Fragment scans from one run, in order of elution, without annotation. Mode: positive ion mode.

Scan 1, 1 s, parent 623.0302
[287.9371:0.14]
[289.9437:0.16]
[371.9575:0.15]
[393.9696:0.30]
[395.9621:0.23]
[398.9084:0.14]
[412.7837:0.14]
[413.9773:0.28]
[455.9858:0.14]
[475.9911:0.26]
[476.0544:0.17]
[477.9922:0.46]
[537.0603:0.14]
[537.5395:0.15]
[540.0061:0.80]
[541.0233:0.17]
[558.0156:0.29]
[623.0302:1.00]

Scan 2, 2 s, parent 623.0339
[86.0446:0.20]
[125.9919:0.15]
[269.9432:0.19]
[289.9459:0.16]
[291.9298:0.14]
[329.9556:0.23]
[351.9552:0.13]
[362.2080:0.18]
[393.9720:0.44]
[415.9684:0.27]
[455.9828:0.35]
[475.9910:0.45]
[477.9922:0.35]
[521.8434:0.20]
[540.0047:0.68]
[540.9988:0.23]
[558.0168:0.13]
[623.0300:1.00]

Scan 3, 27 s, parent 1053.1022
[132.1047:0.08]
[220.0336:0.11]
[223.0330:0.09]
[283.0235:0.08]
[323.0442:0.05]
[922.0079:1.00]
[923.0084:0.27]
[924.0323:0.08]

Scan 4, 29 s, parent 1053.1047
[86.0962:0.07]
[132.1020:0.14]
[221.0411:0.06]
[367.1426:0.07]
[857.0546:0.05]
[922.0093:1.00]
[923.0083:0.36]
[923.1157:0.06]
[924.0070:0.09]

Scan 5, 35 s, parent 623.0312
[103.0095:0.22]
[112.0525:0.22]
[228.9739:0.23]
[269.9383:0.22]
[284.0949:0.23]
[306.0880:0.37]
[311.9521:0.25]
[331.9592:0.30]
[351.9612:0.32]
[353.9548:0.20]
[393.9723:0.20]
[455.9848:0.52]
[457.9733:0.18]
[477.9865:0.38]
[520.0098:0.20]
[540.0077:0.79]
[558.0234:0.75]
[623.0306:1.00]

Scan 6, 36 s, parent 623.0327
[125.9919:0.16]
[136.0574:0.17]
[216.0882:0.17]
[290.9322:0.15]
[329.9662:0.16]
[373.9626:0.15]
[376.1910:0.18]
[413.9708:0.23]
[414.0292:0.18]
[415.9695:0.40]
[455.9899:0.22]
[457.9721:0.19]
[475.9912:0.18]
[477.9897:0.68]
[490.9819:0.16]
[540.0046:1.00]
[558.0163:0.29]
[623.0289:0.73]

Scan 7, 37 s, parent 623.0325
[227.9375:0.22]
[248.9844:0.36]
[292.0810:0.23]
[310.9981:0.21]
[333.9598:0.26]
[351.9592:0.25]
[363.1965:0.20]
[413.9719:0.19]
[455.9901:0.19]
[477.9879:0.35]
[478.9932:0.34]
[516.9061:0.24]
[540.0046:1.00]
[558.0231:0.34]
[558.2824:0.22]
[559.0341:0.21]
[563.2580:0.20]
[623.0308:0.93]

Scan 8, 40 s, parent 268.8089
[109.0637:0.04]
[110.0357:0.06]
[110.0727:0.13]
[117.0560:0.06]
[120.0848:0.07]
[135.0303:0.17]
[136.0596:0.09]
[137.0466:0.54]
[138.0521:0.12]
[150.0583:0.04]
[152.0589:1.00]
[153.0647:0.19]
[166.0583:0.05]
[167.0931:0.05]
[176.1205:0.05]
[193.1129:0.06]
[217.0768:0.05]
[231.1254:0.05]

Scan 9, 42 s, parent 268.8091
[84.0826:0.04]
[94.0634:0.04]
[110.0355:0.05]
[110.0721:0.10]
[117.0575:0.06]
[130.1046:0.04]
[135.0319:0.24]
[136.0638:0.05]
[137.0468:0.20]
[148.0764:0.05]
[149.0746:0.04]
[150.0202:0.03]
[152.0576:1.00]
[153.0408:0.04]
[153.0607:0.09]
[196.0981:0.04]
[249.1341:0.04]
[263.1177:0.04]

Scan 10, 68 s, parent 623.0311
[191.9587:0.20]
[225.9310:0.22]
[291.9381:0.20]
[354.9342:0.21]
[383.0537:0.21]
[383.7932:0.21]
[393.9783:0.25]
[411.9848:0.28]
[413.9744:0.20]
[455.9869:0.41]
[457.9876:0.28]
[468.9729:0.21]
[477.9890:0.21]
[540.0051:1.00]
[540.5906:0.20]
[558.0074:0.52]
[620.4999:0.20]
[623.0324:0.87]

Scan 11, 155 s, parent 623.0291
[112.0546:0.27]
[125.9953:0.31]
[152.0574:0.33]
[171.0754:0.28]
[244.9913:0.27]
[286.1459:0.26]
[351.9653:0.65]
[352.0399:0.30]
[373.9575:0.38]
[411.9730:0.31]
[413.9788:0.45]
[435.9929:0.31]
[436.0676:0.26]
[478.9935:0.36]
[513.2385:0.30]
[540.0057:0.80]
[540.9998:0.28]
[623.0377:1.00]

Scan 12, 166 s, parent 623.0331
[81.0326:0.31]
[110.0749:0.39]
[112.0518:0.58]
[145.1026:0.34]
[152.0625:0.36]
[155.0925:0.33]
[171.0842:0.32]
[212.7986:0.32]
[286.1367:0.59]
[331.1302:0.32]
[394.1725:0.34]
[394.4348:0.33]
[414.1986:0.34]
[424.0912:0.38]
[456.2025:0.47]
[576.7687:0.45]
[610.2774:0.32]
[623.0300:1.00]

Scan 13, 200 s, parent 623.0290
[109.0283:0.23]
[120.0645:0.23]
[147.0428:0.22]
[174.0546:0.22]
[187.1094:0.22]
[271.9643:0.23]
[298.1453:0.23]
[313.1259:0.26]
[413.9680:0.23]
[428.1705:0.23]
[431.0257:0.24]
[475.9950:0.27]
[477.9904:0.41]
[536.8715:0.27]
[540.0031:1.00]
[558.0187:0.56]
[583.8076:0.25]
[623.0302:1.00]

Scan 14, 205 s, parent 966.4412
[202.8130:0.15]
[336.2355:0.18]
[360.1945:0.15]
[389.1782:0.17]
[407.1920:1.00]
[408.1982:0.26]
[431.2198:0.14]
[505.6912:0.16]
[518.2171:0.19]
[542.2373:0.15]
[560.2559:0.20]
[586.2551:0.15]
[610.2775:0.15]
[619.3613:0.16]
[641.3046:0.15]
[672.3586:0.18]
[921.7736:0.17]
[966.4282:0.36]

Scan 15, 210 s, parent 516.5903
[110.0728:0.14]
[121.0992:0.17]
[136.0739:1.00]
[142.0696:0.16]
[146.0707:0.16]
[166.0941:0.15]
[173.1296:0.41]
[186.1210:0.16]
[192.1240:0.16]
[193.1089:0.15]
[209.1032:0.15]
[230.1183:0.19]
[289.1664:0.16]
[299.1365:0.31]
[328.0772:0.16]
[389.2135:0.15]
[474.2334:0.25]
[492.2199:0.19]

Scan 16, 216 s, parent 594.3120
[84.0502:0.15]
[84.0830:0.13]
[86.0981:0.14]
[120.0819:0.31]
[155.0850:0.13]
[159.1187:0.14]
[167.0972:0.14]
[173.1308:0.62]
[197.1298:0.12]
[201.1249:1.00]
[201.1744:0.13]
[281.1148:0.24]
[306.1069:0.13]
[314.2098:0.16]
[316.2146:0.16]
[368.2215:0.12]
[497.7966:0.13]
[591.3291:0.13]

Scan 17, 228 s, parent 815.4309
[114.0901:0.16]
[145.1041:0.17]
[149.1815:0.15]
[169.1392:0.16]
[197.1304:0.16]
[199.1749:0.16]
[204.0997:0.19]
[284.1543:0.21]
[334.1673:0.16]
[336.1336:0.16]
[355.1945:0.15]
[418.1771:0.17]
[512.2634:0.16]
[530.2842:1.00]
[531.2814:0.26]
[532.3035:0.17]
[544.2712:0.15]
[815.4423:0.22]

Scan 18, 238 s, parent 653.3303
[86.0982:0.30]
[120.0798:0.19]
[134.1074:0.13]
[201.1237:0.15]
[213.1637:0.16]
[227.1727:0.12]
[241.1266:0.14]
[245.1871:1.00]
[291.1236:0.12]
[339.2495:0.12]
[344.2541:0.12]
[411.2306:0.12]
[432.1629:0.22]
[432.2071:0.12]
[452.1865:0.12]
[473.2010:0.15]
[482.2083:0.12]
[531.7516:0.18]

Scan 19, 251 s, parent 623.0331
[99.9976:0.20]
[123.9981:0.20]
[132.0093:0.25]
[190.9712:0.21]
[213.1613:0.26]
[233.1740:0.22]
[248.9804:0.20]
[287.9846:0.22]
[289.9449:0.47]
[351.9631:0.20]
[413.9851:0.41]
[438.9236:0.20]
[455.9939:0.22]
[477.9903:0.37]
[478.9948:0.20]
[540.0070:0.97]
[558.0048:0.27]
[623.0364:1.00]

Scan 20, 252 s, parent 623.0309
[114.1028:0.20]
[128.0698:0.19]
[136.0781:0.20]
[136.9328:0.20]
[195.0973:0.23]
[270.9196:0.20]
[333.9671:0.22]
[351.9538:0.19]
[413.9925:0.24]
[435.9841:0.19]
[455.9775:0.27]
[475.9806:0.25]
[477.9893:0.29]
[496.0154:0.20]
[540.0035:1.00]
[541.0049:0.32]
[558.0129:0.46]
[623.0306:0.57]

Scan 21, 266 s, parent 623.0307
[101.0779:0.24]
[110.0708:0.21]
[120.0829:0.28]
[184.0792:0.19]
[231.1137:0.36]
[249.1228:0.40]
[263.1145:0.21]
[322.1419:0.20]
[393.9721:0.24]
[408.7433:0.20]
[413.9782:0.21]
[456.9885:0.20]
[457.2222:0.24]
[477.9844:0.31]
[540.0039:0.85]
[541.0152:0.25]
[558.0143:0.42]
[623.0323:1.00]

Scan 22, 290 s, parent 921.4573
[159.0912:0.86]
[186.0749:0.81]
[274.0994:0.72]
[305.1364:0.82]
[331.1122:0.81]
[391.1818:0.83]
[521.2807:0.76]
[526.1026:0.71]
[527.0012:0.71]
[562.2955:0.71]
[563.9370:0.93]
[605.3181:0.79]
[654.2716:1.00]
[736.2972:0.76]
[737.2846:0.72]
[741.8309:0.74]
[830.4302:0.79]
[913.2718:0.81]

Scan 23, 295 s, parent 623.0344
[104.1099:0.15]
[139.0881:0.15]
[145.0202:0.16]
[153.0986:0.14]
[164.9610:0.17]
[262.1414:0.13]
[318.1439:0.16]
[334.9354:0.15]
[357.1036:0.15]
[393.9655:0.25]
[415.9742:0.25]
[455.9826:0.33]
[477.9952:0.26]
[504.9135:0.17]
[539.9981:0.64]
[541.0162:0.15]
[558.0137:0.26]
[623.0323:1.00]

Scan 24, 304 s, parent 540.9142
[153.0015:0.34]
[181.0666:0.10]
[182.0749:0.15]
[200.9542:0.20]
[202.9534:0.19]
[210.0669:0.48]
[211.0710:0.15]
[352.9496:0.63]
[353.9485:0.15]
[354.9458:0.80]
[355.9492:0.12]
[379.0328:1.00]
[380.0339:0.23]
[381.0305:0.71]
[382.0336:0.25]
[444.9251:0.14]
[538.9144:0.26]
[540.9128:0.54]

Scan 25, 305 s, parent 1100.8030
[177.1285:0.07]
[308.1718:0.07]
[381.3204:0.07]
[538.9138:0.32]
[539.9195:0.22]
[540.9127:0.83]
[541.9172:0.19]
[542.9167:0.41]
[543.9115:0.33]
[560.8964:0.75]
[561.8976:0.21]
[562.8950:1.00]
[563.9039:0.35]
[564.8913:0.38]
[564.9807:0.08]
[565.9063:0.10]
[566.9149:0.07]
[1099.0498:0.07]

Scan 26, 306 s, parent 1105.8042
[203.1033:0.06]
[382.1904:0.05]
[481.0076:0.05]
[482.9400:0.06]
[500.3057:0.06]
[540.9187:0.06]
[542.9083:0.10]
[543.9159:0.06]
[544.9576:0.06]
[560.8977:0.32]
[561.9065:0.07]
[562.8961:1.00]
[563.8981:0.40]
[564.8921:0.62]
[565.7511:0.05]
[565.8892:0.26]
[566.8990:0.16]
[605.9295:0.06]

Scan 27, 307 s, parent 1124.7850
[221.1283:0.16]
[232.1733:0.11]
[295.1667:0.10]
[309.2124:0.11]
[441.1652:0.17]
[540.9417:0.10]
[560.9171:0.14]
[561.8914:0.11]
[562.9035:0.10]
[564.8995:0.11]
[582.8765:0.38]
[583.8790:0.15]
[584.8735:1.00]
[585.8831:0.31]
[586.8754:0.27]
[586.9675:0.10]
[588.8954:0.19]
[600.8927:0.11]

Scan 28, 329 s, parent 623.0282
[86.0944:0.20]
[99.9955:0.21]
[110.0748:0.23]
[117.9977:0.22]
[125.9951:0.25]
[129.1088:0.27]
[140.9722:0.22]
[141.0029:0.20]
[148.8998:0.27]
[287.9473:0.34]
[311.1940:0.24]
[354.9470:0.20]
[456.0082:0.22]
[540.0070:0.84]
[544.1131:0.22]
[558.0157:0.52]
[621.3217:0.25]
[623.0306:1.00]

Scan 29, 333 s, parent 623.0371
[274.9263:0.16]
[292.9343:0.16]
[310.0348:0.16]
[329.9523:0.27]
[351.9726:0.19]
[391.9756:0.20]
[393.9641:0.29]
[413.9768:0.20]
[445.1510:0.17]
[455.9853:0.16]
[476.0000:0.29]
[477.9840:0.16]
[540.0068:0.71]
[541.0074:0.17]
[558.0186:0.43]
[620.9856:0.16]
[621.4152:0.62]
[623.0342:1.00]

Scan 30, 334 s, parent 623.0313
[146.0010:0.23]
[177.0571:0.22]
[250.9698:0.24]
[271.0048:0.25]
[298.1557:0.22]
[335.9550:0.25]
[353.9666:0.25]
[393.9644:0.31]
[456.0037:0.51]
[476.0135:0.41]
[477.9877:0.54]
[478.9933:0.23]
[540.0012:0.70]
[541.8715:0.24]
[547.0013:0.23]
[558.0148:0.40]
[621.4180:1.00]
[623.0295:0.63]

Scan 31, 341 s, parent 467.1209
[160.0404:0.11]
[161.0478:0.11]
[162.0509:0.08]
[239.1214:0.10]
[254.9153:0.08]
[282.8432:0.10]
[304.9490:0.14]
[362.2309:0.10]
[371.2144:0.09]
[387.2357:0.09]
[403.0484:0.09]
[404.8503:0.08]
[409.0929:0.12]
[409.1610:1.00]
[409.1949:0.25]
[410.1668:0.20]
[410.2091:0.13]
[411.1758:0.10]

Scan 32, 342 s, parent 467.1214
[124.9932:0.23]
[136.1083:0.17]
[172.9367:0.15]
[176.0614:0.19]
[187.1476:0.12]
[193.1200:0.14]
[195.0835:0.12]
[196.8617:0.13]
[205.0842:0.19]
[224.0556:0.12]
[289.0922:0.17]
[303.0636:0.21]
[320.9728:0.12]
[333.0829:0.19]
[372.9937:0.12]
[388.2417:0.13]
[409.1624:1.00]
[410.1636:0.15]

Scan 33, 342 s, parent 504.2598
[105.0722:0.12]
[118.0000:0.09]
[118.0918:0.12]
[119.0670:0.16]
[137.1353:0.11]
[142.1123:0.10]
[149.1329:0.10]
[194.9836:0.10]
[205.0130:0.08]
[234.9075:0.11]
[262.0066:0.10]
[282.2819:0.10]
[283.1743:0.11]
[366.9641:0.11]
[409.1605:1.00]
[410.1678:0.48]
[411.0735:0.09]
[411.2025:0.13]

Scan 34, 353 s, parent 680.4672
[106.9668:0.63]
[168.0726:0.64]
[183.0262:0.76]
[195.0890:0.52]
[221.1343:0.52]
[280.0851:0.38]
[309.9890:0.50]
[368.9963:0.42]
[389.0449:0.40]
[409.1538:0.47]
[425.3290:0.58]
[437.1928:0.38]
[450.8011:0.46]
[453.1973:0.40]
[493.2170:0.40]
[578.9860:0.48]
[622.0461:0.40]
[680.4588:1.00]

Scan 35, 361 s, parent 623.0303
[133.0712:0.19]
[137.0957:0.22]
[150.0300:0.23]
[289.9411:0.20]
[329.9594:0.22]
[353.9651:0.26]
[409.1678:0.37]
[411.9807:0.30]
[413.2729:0.24]
[475.9961:0.19]
[478.9894:0.20]
[505.0970:0.20]
[512.0588:0.19]
[540.0115:0.71]
[541.0019:0.20]
[542.4502:0.26]
[619.6633:0.19]
[623.0334:1.00]

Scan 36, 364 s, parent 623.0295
[77.9946:0.24]
[80.9521:0.22]
[123.1112:0.20]
[180.9746:0.25]
[208.7928:0.25]
[248.9866:0.23]
[331.9482:0.35]
[351.9558:0.34]
[391.9831:0.26]
[393.9638:0.40]
[413.9758:0.36]
[415.9642:0.22]
[477.9891:0.37]
[540.0105:0.94]
[558.0197:0.30]
[559.0147:0.25]
[621.4265:0.22]
[623.0310:1.00]

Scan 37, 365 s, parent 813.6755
[80.9485:0.12]
[101.0698:0.13]
[162.0482:0.11]
[184.0731:1.00]
[185.0700:0.15]
[197.1266:0.11]
[225.1130:0.13]
[264.9458:0.12]
[360.2699:0.15]
[380.1606:0.10]
[438.2199:0.10]
[471.0671:0.12]
[497.8322:0.12]
[530.8046:0.13]
[605.5624:0.15]
[684.9941:0.11]
[775.3463:0.12]
[796.5558:0.15]

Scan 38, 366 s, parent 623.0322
[164.9305:0.31]
[198.9701:0.29]
[221.8265:0.29]
[242.9139:0.25]
[248.0058:0.24]
[250.9760:0.26]
[289.9376:0.26]
[315.9354:0.25]
[393.9681:0.24]
[437.1977:0.44]
[457.9619:0.24]
[475.9928:0.32]
[478.0036:0.26]
[526.8732:0.26]
[533.1474:0.26]
[540.0056:0.89]
[558.0038:0.42]
[623.0262:1.00]

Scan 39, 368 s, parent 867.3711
[244.1271:0.04]
[254.1195:0.04]
[350.8212:0.04]
[369.1418:0.04]
[406.2636:0.04]
[437.1919:0.13]
[437.2472:0.03]
[438.1913:0.05]
[452.3052:0.03]
[453.1669:1.00]
[454.1707:0.19]
[455.1655:0.19]
[456.1729:0.11]
[456.2284:0.04]
[505.1286:0.04]
[552.9922:0.04]
[695.1512:0.04]
[793.0653:0.03]

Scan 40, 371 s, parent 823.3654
[167.0305:0.09]
[184.0773:0.14]
[187.1041:0.08]
[206.0475:0.09]
[207.0989:0.08]
[409.1613:0.09]
[421.2273:0.08]
[436.9769:0.11]
[437.1936:1.00]
[437.2416:0.08]
[438.0246:0.08]
[438.1962:0.30]
[438.2826:0.08]
[439.1926:0.09]
[440.2157:0.08]
[509.3362:0.08]
[728.9692:0.10]
[734.9819:0.08]

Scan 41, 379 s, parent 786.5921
[80.1137:0.16]
[162.0541:0.13]
[165.1604:0.11]
[184.0743:1.00]
[184.1952:0.12]
[185.0786:0.15]
[324.2145:0.11]
[333.9577:0.13]
[371.9616:0.11]
[375.2159:0.12]
[409.2376:0.10]
[421.0925:0.12]
[516.1829:0.11]
[582.7949:0.10]
[644.0209:0.17]
[657.0762:0.10]
[666.9709:0.12]
[669.0023:0.11]

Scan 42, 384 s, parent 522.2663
[86.0956:0.10]
[93.0732:0.11]
[119.1212:0.10]
[124.9377:0.08]
[125.0009:0.17]
[133.0552:0.07]
[148.0329:0.08]
[155.0109:0.08]
[167.9877:0.14]
[184.0745:1.00]
[185.0820:0.08]
[280.9977:0.08]
[310.7667:0.11]
[323.1811:0.12]
[373.2281:0.07]
[461.2053:0.07]
[462.0211:0.10]
[499.2618:0.07]

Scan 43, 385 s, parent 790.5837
[104.1141:0.15]
[117.0895:0.14]
[151.0080:0.15]
[173.1120:0.13]
[173.1303:0.12]
[174.8345:0.12]
[182.9430:0.13]
[184.0753:1.00]
[185.0771:0.12]
[202.1061:0.13]
[280.1386:0.16]
[542.3104:0.16]
[601.2953:0.12]
[607.5410:0.11]
[658.1472:0.12]
[676.9700:0.15]
[695.0150:0.12]
[699.0297:0.11]

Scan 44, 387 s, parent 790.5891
[46.9463:0.16]
[117.0901:0.17]
[166.9843:0.15]
[167.8485:0.14]
[168.9551:0.17]
[184.0727:1.00]
[185.0775:0.15]
[267.0045:0.16]
[292.2133:0.13]
[328.3149:0.17]
[333.0865:0.14]
[357.1415:0.14]
[373.2471:0.15]
[437.1929:0.12]
[566.6453:0.13]
[606.5566:0.18]
[696.0211:0.13]
[788.6152:0.17]

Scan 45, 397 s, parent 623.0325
[120.0821:0.32]
[189.0232:0.32]
[204.0891:0.32]
[287.9443:0.56]
[290.0495:0.31]
[331.9666:0.45]
[333.9506:0.34]
[353.9519:0.29]
[354.9419:0.36]
[354.9637:0.30]
[455.9891:0.29]
[476.0941:0.28]
[477.9778:0.51]
[478.9586:0.28]
[540.0033:1.00]
[558.0120:0.94]
[586.0485:0.30]
[623.0414:0.77]

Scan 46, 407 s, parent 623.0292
[191.9613:0.31]
[232.9840:0.35]
[245.9346:0.30]
[349.9761:0.46]
[412.0047:0.30]
[413.9787:0.51]
[432.2042:0.31]
[440.1569:0.31]
[475.9944:0.35]
[476.1023:0.31]
[489.3308:0.32]
[524.2665:0.31]
[540.0054:1.00]
[541.0079:0.30]
[542.1906:0.36]
[558.0183:0.45]
[620.3806:0.40]
[623.0333:0.94]

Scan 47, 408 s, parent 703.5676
[104.1079:0.11]
[125.0153:0.11]
[126.1112:0.13]
[155.0107:0.10]
[184.0737:1.00]
[185.0934:0.16]
[228.1563:0.10]
[292.9816:0.11]
[322.2844:0.10]
[332.9121:0.10]
[422.3496:0.10]
[437.2466:0.11]
[438.8817:0.10]
[457.2772:0.11]
[465.0377:0.09]
[483.2465:0.09]
[524.2619:0.18]
[544.3497:0.10]

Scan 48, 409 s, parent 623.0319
[81.0702:0.31]
[99.0854:0.37]
[212.9090:0.30]
[265.0852:0.38]
[327.2174:0.30]
[351.9539:0.37]
[394.9723:0.31]
[415.9802:0.35]
[455.9768:0.30]
[467.5063:0.29]
[477.9897:0.33]
[486.2713:0.29]
[519.9974:0.28]
[540.0081:0.50]
[540.0826:0.29]
[558.0164:0.70]
[620.3693:0.30]
[623.0303:1.00]

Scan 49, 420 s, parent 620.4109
[112.0799:0.37]
[131.9616:0.28]
[173.0573:0.26]
[184.0715:0.31]
[221.1377:0.32]
[238.9497:0.27]
[331.9364:0.32]
[342.3142:0.49]
[448.0333:0.30]
[463.2359:0.26]
[475.9997:0.28]
[477.9883:0.93]
[495.9988:0.28]
[540.0087:1.00]
[558.0189:0.30]
[558.0811:0.34]
[559.1100:0.27]
[602.0665:0.28]

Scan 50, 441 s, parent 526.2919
[98.9864:0.11]
[103.9781:0.14]
[167.9832:0.23]
[184.0739:1.00]
[185.0806:0.19]
[185.9906:0.29]
[259.1121:0.11]
[286.3171:0.11]
[295.1189:0.16]
[301.1432:0.12]
[335.1647:0.12]
[341.2073:0.19]
[341.3018:0.38]
[465.2353:0.66]
[466.2369:0.61]
[507.3643:0.12]
[524.4760:0.11]
[526.2903:0.23]

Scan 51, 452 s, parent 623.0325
[125.9955:0.38]
[156.1393:0.39]
[184.0770:0.49]
[217.9979:0.39]
[290.9208:0.42]
[358.2852:0.40]
[377.0017:0.41]
[393.9690:0.50]
[413.9676:0.39]
[455.9908:0.53]
[476.0560:0.37]
[477.9972:0.48]
[509.1494:0.40]
[540.0115:1.00]
[558.0110:0.67]
[589.3279:0.39]
[621.4128:0.54]
[623.0291:0.99]

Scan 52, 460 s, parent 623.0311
[102.0576:0.24]
[106.0602:0.24]
[115.0796:0.28]
[161.2120:0.21]
[186.1511:0.23]
[310.9947:0.22]
[322.2493:0.23]
[380.9057:0.22]
[391.9719:0.22]
[432.0051:0.23]
[477.0578:0.24]
[477.9833:0.29]
[540.0040:0.74]
[541.0026:0.29]
[611.1183:0.22]
[619.4356:0.22]
[620.4427:0.25]
[623.0362:1.00]

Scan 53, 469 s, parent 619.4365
[122.0373:0.18]
[140.0652:0.21]
[162.0154:0.17]
[184.0743:0.32]
[204.9743:0.19]
[222.9886:0.17]
[239.2474:0.17]
[267.9473:0.18]
[298.3068:0.19]
[411.6701:0.21]
[414.9921:0.24]
[457.0139:0.21]
[463.2308:0.17]
[469.0417:0.17]
[516.0700:0.22]
[540.0052:0.45]
[559.0319:0.21]
[619.4388:1.00]

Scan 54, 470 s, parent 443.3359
[99.0438:0.11]
[120.0843:0.07]
[123.1158:0.07]
[153.9510:0.10]
[176.0721:0.11]
[184.1738:0.07]
[214.0854:0.09]
[239.0354:0.08]
[283.2651:0.12]
[284.2593:0.06]
[295.1909:0.07]
[300.2924:0.11]
[301.2980:0.08]
[340.3224:0.09]
[341.3215:0.16]
[342.3285:0.07]
[441.2341:0.07]
[443.3352:1.00]

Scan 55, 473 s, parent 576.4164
[164.9232:0.24]
[169.9154:0.20]
[171.1094:0.23]
[264.2706:0.21]
[284.1926:0.19]
[316.2543:0.29]
[317.1351:0.29]
[327.1028:0.22]
[370.1933:0.19]
[378.0753:0.24]
[395.3641:0.21]
[402.3870:0.23]
[458.4949:0.20]
[463.2297:0.21]
[496.3000:0.19]
[536.9559:0.21]
[574.8539:0.31]
[576.4128:1.00]

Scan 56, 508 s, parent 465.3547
[102.0919:0.24]
[109.1055:0.11]
[138.0520:0.11]
[161.1315:0.09]
[184.9572:0.18]
[186.9496:0.09]
[190.9992:0.10]
[212.0576:0.16]
[225.0689:0.14]
[310.3084:0.11]
[311.2950:0.78]
[312.2890:0.12]
[314.2321:0.09]
[321.2371:0.11]
[328.3217:0.10]
[368.3543:0.67]
[463.3346:0.10]
[465.3563:1.00]

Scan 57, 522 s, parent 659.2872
[133.0828:0.12]
[136.0667:0.09]
[223.1373:0.12]
[304.1826:0.09]
[341.3032:0.09]
[362.2237:0.09]
[368.2754:0.10]
[379.2740:0.12]
[493.2441:0.09]
[495.2459:0.09]
[495.2577:0.09]
[527.1810:0.09]
[529.1990:0.12]
[551.3902:0.10]
[582.2388:0.09]
[607.3892:0.10]
[626.8995:0.09]
[659.2834:1.00]

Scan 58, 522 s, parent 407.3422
[82.0648:0.07]
[86.0990:0.08]
[87.1007:0.09]
[130.1025:0.07]
[133.0851:0.07]
[149.0238:0.06]
[170.9662:0.09]
[184.0748:0.33]
[187.1097:0.06]
[225.0954:0.06]
[264.2702:0.41]
[265.2697:0.10]
[267.2874:0.06]
[280.1154:0.06]
[353.2942:0.06]
[368.4013:0.13]
[405.1987:0.07]
[407.3419:1.00]

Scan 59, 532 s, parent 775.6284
[122.1056:0.08]
[139.0743:0.08]
[166.1584:0.10]
[184.0735:1.00]
[185.0790:0.13]
[204.0843:0.09]
[233.1713:0.08]
[242.2921:0.08]
[264.2653:0.07]
[265.2488:0.07]
[266.1707:0.10]
[409.9061:0.08]
[574.5598:0.07]
[599.5034:0.09]
[628.5035:0.07]
[631.6220:0.09]
[676.6125:0.07]
[773.5333:0.08]

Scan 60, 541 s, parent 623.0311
[177.1127:0.38]
[184.0711:0.51]
[244.8480:0.38]
[354.2734:0.39]
[377.1900:0.36]
[412.8123:0.43]
[442.3159:0.47]
[492.3082:0.39]
[511.3933:0.43]
[540.0090:0.54]
[549.4403:0.39]
[575.4044:0.41]
[619.3714:0.98]
[619.4160:0.44]
[620.3803:0.43]
[620.4504:0.42]
[620.5016:0.43]
[623.0331:1.00]

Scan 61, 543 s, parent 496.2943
[125.1377:0.07]
[136.0666:0.06]
[142.9476:0.05]
[185.0704:0.05]
[195.0919:0.05]
[211.1087:0.05]
[221.1610:0.06]
[243.1714:0.06]
[253.0558:0.05]
[268.2924:0.05]
[295.1840:0.05]
[311.2645:0.05]
[424.2231:0.05]
[465.3254:0.05]
[493.3233:0.05]
[493.5529:0.06]
[494.5628:0.32]
[496.2953:1.00]

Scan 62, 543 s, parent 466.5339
[85.1014:0.08]
[125.0710:0.07]
[132.1053:0.09]
[140.1052:0.09]
[176.9836:0.08]
[184.0753:0.07]
[184.9623:0.06]
[199.0517:0.08]
[201.0477:0.07]
[215.1016:0.08]
[242.2845:0.12]
[243.2892:0.07]
[292.1931:0.09]
[313.9602:0.09]
[324.2719:0.06]
[426.2953:0.09]
[464.2069:0.07]
[466.5360:1.00]

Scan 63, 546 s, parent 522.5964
[85.1051:0.04]
[123.0848:0.04]
[140.0699:0.05]
[180.9748:0.04]
[184.0697:0.05]
[211.0920:0.11]
[236.1369:0.04]
[335.2596:0.04]
[354.2661:0.04]
[367.2383:0.04]
[370.3112:0.04]
[384.1945:0.04]
[393.2319:0.04]
[400.7889:0.04]
[402.7732:0.04]
[424.3951:0.04]
[444.7610:0.04]
[522.5976:1.00]

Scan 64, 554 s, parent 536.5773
[86.0965:0.14]
[123.1226:0.13]
[135.1202:0.14]
[236.8864:0.12]
[245.8388:0.12]
[248.0630:0.15]
[256.2643:0.12]
[264.2628:0.16]
[282.2809:0.18]
[283.2783:0.23]
[284.2927:0.14]
[300.3008:0.15]
[362.3795:0.12]
[369.1006:0.13]
[491.3882:0.12]
[521.5728:0.12]
[522.5143:0.12]
[536.5784:1.00]

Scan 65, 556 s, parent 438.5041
[82.9514:0.10]
[96.9247:0.09]
[100.0414:0.11]
[105.0737:0.08]
[109.1032:0.10]
[111.0804:0.11]
[173.0989:0.09]
[178.0691:0.08]
[187.2293:0.09]
[214.2105:0.10]
[214.2589:0.11]
[242.2876:0.18]
[245.0846:0.09]
[291.0966:0.09]
[323.2312:0.09]
[346.7969:0.08]
[414.0333:0.08]
[438.5045:1.00]

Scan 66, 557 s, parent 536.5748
[102.0916:0.10]
[109.0990:0.11]
[168.1680:0.13]
[185.1596:0.12]
[252.2690:0.12]
[256.2639:0.16]
[264.2715:0.20]
[266.2710:0.15]
[271.3224:0.12]
[281.2942:0.14]
[283.2880:0.16]
[284.2920:0.32]
[285.2949:0.14]
[298.2176:0.11]
[397.3658:0.11]
[518.3666:0.11]
[522.5161:0.11]
[536.5768:1.00]

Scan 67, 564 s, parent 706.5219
[89.0578:0.07]
[110.1231:0.08]
[115.0733:0.07]
[117.0914:0.15]
[126.0556:0.08]
[133.0829:0.07]
[144.0742:0.17]
[177.1156:0.08]
[184.0747:1.00]
[185.0779:0.14]
[199.9474:0.07]
[233.1733:0.13]
[291.2326:0.07]
[551.3392:0.09]
[563.5376:0.11]
[565.5547:0.12]
[606.5625:0.10]
[703.5737:0.15]

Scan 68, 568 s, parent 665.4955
[87.0471:0.18]
[117.9678:0.13]
[165.0891:0.14]
[166.0918:0.13]
[242.3014:0.13]
[264.2684:0.76]
[265.2712:0.24]
[283.2806:0.19]
[313.3092:0.13]
[314.2788:0.14]
[353.2297:0.22]
[365.3024:0.16]
[409.2574:0.16]
[410.2734:0.16]
[495.2619:0.16]
[607.3925:0.16]
[618.6320:0.14]
[665.4977:1.00]

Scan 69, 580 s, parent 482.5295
[121.1025:0.14]
[136.1222:0.12]
[214.1172:0.11]
[226.2563:0.15]
[230.2457:0.23]
[231.1024:0.12]
[254.2854:0.24]
[256.2945:0.12]
[269.9782:0.12]
[282.3118:0.29]
[286.3138:0.23]
[301.2184:0.12]
[354.0676:0.12]
[358.2128:0.15]
[411.3112:0.14]
[464.5126:0.17]
[480.5490:0.70]
[482.5278:1.00]

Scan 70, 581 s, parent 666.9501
[81.0326:0.18]
[87.0443:0.44]
[87.0673:0.16]
[171.0960:0.17]
[203.1269:0.25]
[229.1463:0.17]
[252.2708:0.18]
[264.2698:1.00]
[284.8156:0.16]
[463.8983:0.18]
[618.6285:0.27]
[630.6237:0.19]
[631.6194:0.33]
[648.6205:0.40]
[649.4073:0.18]
[649.6393:0.24]
[663.4871:0.19]
[664.4739:0.30]

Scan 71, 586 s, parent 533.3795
[174.1727:0.06]
[249.0679:0.07]
[284.2955:0.21]
[305.1311:0.35]
[306.1316:0.16]
[307.1572:0.06]
[361.1949:0.62]
[361.2549:0.11]
[362.1945:0.22]
[363.2022:0.06]
[417.2532:0.51]
[473.3149:0.24]
[474.3254:0.09]
[475.2269:0.06]
[495.2981:1.00]
[496.3030:0.07]
[531.3862:0.07]
[533.3816:0.13]

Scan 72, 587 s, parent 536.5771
[83.0872:0.03]
[281.2924:0.04]
[282.2809:0.10]
[282.3188:0.04]
[284.2956:0.10]
[299.3047:0.05]
[306.1250:0.04]
[361.1981:0.04]
[362.1960:0.09]
[362.2425:0.04]
[417.2487:0.09]
[418.2557:0.09]
[495.3000:1.00]
[495.3610:0.10]
[496.3050:0.28]
[496.3750:0.04]
[497.3073:0.08]
[536.5762:0.62]

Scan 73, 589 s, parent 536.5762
[96.0811:0.05]
[249.0674:0.09]
[264.2663:0.11]
[281.2947:0.12]
[282.2779:0.31]
[283.2811:0.12]
[284.2928:0.07]
[306.1375:0.05]
[308.1093:0.05]
[312.3211:0.05]
[361.1918:0.11]
[362.1950:0.06]
[417.2606:0.08]
[495.3016:0.51]
[495.3860:0.05]
[496.3029:0.39]
[522.5148:0.07]
[536.5784:1.00]

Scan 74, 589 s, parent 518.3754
[51.0643:0.31]
[98.9805:0.24]
[106.9689:0.31]
[136.0481:0.24]
[200.1047:0.23]
[249.0779:0.24]
[264.2897:0.27]
[299.3173:0.29]
[305.1300:0.50]
[361.1902:0.94]
[361.2519:0.25]
[362.1955:0.34]
[387.2672:0.32]
[417.2518:1.00]
[481.5619:0.25]
[504.1150:0.24]
[516.3583:0.42]
[516.4896:0.24]

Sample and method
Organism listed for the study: Homo sapiens
Instrument: maXis
Preparation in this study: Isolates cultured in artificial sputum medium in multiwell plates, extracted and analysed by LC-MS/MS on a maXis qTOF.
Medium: artificial sputum medium
Material: culture
Dataset: CF Strains ASM Media
Tags: Cystic Fibrosis, isolates, pathogen
Repository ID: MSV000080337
